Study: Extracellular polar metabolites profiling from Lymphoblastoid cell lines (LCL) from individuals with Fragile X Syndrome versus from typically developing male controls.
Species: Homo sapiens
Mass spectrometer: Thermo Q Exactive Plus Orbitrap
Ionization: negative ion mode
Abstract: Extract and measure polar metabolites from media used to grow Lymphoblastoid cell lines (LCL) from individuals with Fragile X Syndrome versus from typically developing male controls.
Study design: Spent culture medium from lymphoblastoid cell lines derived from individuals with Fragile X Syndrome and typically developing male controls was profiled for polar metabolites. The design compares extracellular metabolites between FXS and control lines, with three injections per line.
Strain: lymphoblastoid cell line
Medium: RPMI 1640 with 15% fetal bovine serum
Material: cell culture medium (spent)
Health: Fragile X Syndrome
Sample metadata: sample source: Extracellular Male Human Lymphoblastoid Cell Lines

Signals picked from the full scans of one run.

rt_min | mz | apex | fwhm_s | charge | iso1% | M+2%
10.01 | 331.972 | 7.7e4 | 13 | - | - | -
10.01 | 271.094 | 5.4e4 | 14 | - | - | -
10.01 | 107.036 | 5.0e4 | 6 | - | - | -
10.04 | 178.050 | 8.4e4 | 20 | - | - | -
10.04 | 303.120 | 1.4e5 | 13 | - | - | -
10.06 | 196.062 | 8.6e4 | 16 | - | - | -
10.09 | 274.872 | 3.3e5 | 39 | - | - | -
10.09 | 143.035 | 5.1e4 | 6 | - | - | -
10.14 | 336.887 | 1.4e5 | 54 | - | - | -
10.14 | 289.115 | 8.1e4 | 10 | - | - | -
10.14 | 352.850 | 4.9e4 | 36 | - | - | -
10.14 | 115.029 | 4.6e4 | 13 | - | - | -
10.16 | 158.046 | 8.8e4 | 17 | - | - | -
10.16 | 94.003 | 6.3e4 | 17 | - | - | -
10.16 | 213.984 | 6.1e4 | 14 | - | - | -
10.16 | 155.035 | 5.8e4 | 17 | - | - | -
10.16 | 118.003 | 4.9e4 | 14 | - | - | -
10.16 | 185.046 | 4.4e4 | 16 | - | - | -
10.16 | 176.057 | 4.4e4 | 16 | - | - | -
10.16 | 335.157 | 1.1e5 | 13 | 1 | 18 | -
10.16 | 275.872 | 5.5e4 | 35 | - | - | -
10.18 | 293.135 | 1.7e5 | 13 | - | - | -
10.18 | 173.092 | 6.4e4 | 12 | - | - | -
10.18 | 199.062 | 5.9e4 | 25 | - | - | -
10.18 | 193.072 | 5.4e4 | 16 | - | - | -
10.18 | 151.061 | 5.1e4 | 7 | - | - | -
10.18 | 82.953 | 4.9e4 | 60 | - | - | -
10.18 | 196.903 | 4.5e4 | 10 | - | - | -
10.21 | 182.046 | 5.2e4 | 17 | - | - | -
10.23 | 456.847 | 4.9e4 | 49 | - | - | -
10.23 | 146.024 | 4.4e4 | 47 | - | - | -
10.26 | 259.022 | 5.8e4 | 12 | - | - | -
10.28 | 238.910 | 6.4e4 | 44 | - | - | -
10.30 | 118.997 | 1.4e5 | 15 | - | - | -
10.30 | 230.996 | 5.6e4 | 16 | - | - | -
10.33 | 226.073 | 5.4e4 | 19 | - | - | -
10.35 | 189.077 | 2.2e5 | 20 | - | - | -
10.35 | 198.078 | 1.9e5 | 20 | - | - | -
10.35 | 216.088 | 1.4e5 | 9 | - | - | -
10.35 | 214.073 | 1.3e5 | 9 | - | - | -
10.35 | 183.067 | 1.2e5 | 9 | - | - | -
10.35 | 210.078 | 1.2e5 | 39 | - | - | -
10.35 | 201.077 | 1.2e5 | 39 | - | - | -
10.35 | 213.089 | 1.2e5 | 9 | - | - | -
10.35 | 225.089 | 1.2e5 | 6 | - | - | -
10.35 | 228.089 | 1.1e5 | 7 | - | - | -
10.35 | 275.089 | 1.1e5 | 10 | 1 | 7 | -
10.35 | 135.055 | 1.0e5 | 49 | - | - | -
10.35 | 119.060 | 9.8e4 | 19 | - | - | -
10.35 | 196.062 | 9.7e4 | 12 | - | - | -
10.35 | 174.066 | 9.5e4 | 19 | - | - | -
10.35 | 212.093 | 8.4e4 | 26 | - | - | -
10.35 | 200.093 | 8.1e4 | 39 | - | - | -
10.35 | 156.056 | 7.3e4 | 20 | - | - | -
10.35 | 230.104 | 7.3e4 | 7 | - | - | -
10.35 | 368.059 | 7.1e4 | 12 | - | - | -
10.35 | 243.100 | 6.7e4 | 7 | - | - | -
10.35 | 142.040 | 6.7e4 | 26 | - | - | -
10.35 | 176.046 | 6.7e4 | 29 | - | - | -
10.35 | 204.088 | 6.7e4 | 28 | - | - | -
10.35 | 151.050 | 6.6e4 | 46 | - | - | -
10.35 | 211.073 | 6.5e4 | 26 | - | - | -
10.35 | 169.051 | 6.5e4 | 12 | - | - | -
10.35 | 229.084 | 5.9e4 | 8 | - | - | -
10.35 | 158.071 | 5.8e4 | 44 | - | - | -
10.35 | 143.035 | 5.7e4 | 19 | - | - | -
10.35 | 185.046 | 5.5e4 | 6 | - | - | -
10.35 | 172.051 | 5.4e4 | 7 | - | - | -
10.35 | 182.046 | 5.2e4 | 19 | - | - | -
10.35 | 255.100 | 5.2e4 | 7 | - | - | -
10.35 | 115.029 | 5.0e4 | 19 | - | - | -
10.35 | 212.057 | 4.7e4 | 6 | - | - | -
10.35 | 197.082 | 4.7e4 | 6 | - | - | -
10.35 | 267.100 | 4.6e4 | 4 | - | - | -
10.35 | 117.045 | 4.6e4 | 15 | - | - | -
10.35 | 218.068 | 4.5e4 | 38 | - | - | -
10.35 | 252.100 | 4.4e4 | 10 | - | - | -
10.38 | 120.055 | 4.1e5 | 30 | - | - | -
10.38 | 159.067 | 4.0e5 | 19 | - | - | -
10.38 | 133.051 | 3.9e5 | 20 | - | - | -
10.38 | 147.066 | 3.2e5 | 9 | - | - | -
10.38 | 175.062 | 3.2e5 | 39 | - | - | -
10.38 | 108.019 | 3.0e5 | 9 | - | - | -
10.38 | 162.066 | 2.4e5 | 9 | - | - | -
10.38 | 93.008 | 2.3e5 | 20 | - | - | -
10.38 | 149.046 | 2.2e5 | 28 | - | - | -
10.38 | 172.062 | 2.1e5 | 28 | - | - | -
10.38 | 110.035 | 2.1e5 | 51 | - | - | -
10.38 | 187.062 | 2.1e5 | 10 | - | - | -
10.38 | 144.056 | 1.9e5 | 20 | - | - | -
10.38 | 160.051 | 1.9e5 | 26 | - | - | -
10.38 | 202.073 | 1.8e5 | 30 | - | - | -
10.38 | 146.071 | 1.7e5 | 9 | - | - | -
10.38 | 173.046 | 1.7e5 | 39 | - | - | -
10.38 | 146.035 | 1.7e5 | 9 | - | - | -
10.38 | 184.062 | 1.5e5 | 7 | - | - | -
10.38 | 116.024 | 1.4e5 | 20 | - | - | -
10.38 | 219.562 | 1.4e5 | 16 | - | - | -
10.38 | 190.073 | 1.3e5 | 39 | - | - | -
10.38 | 158.046 | 1.2e5 | 7 | - | - | -
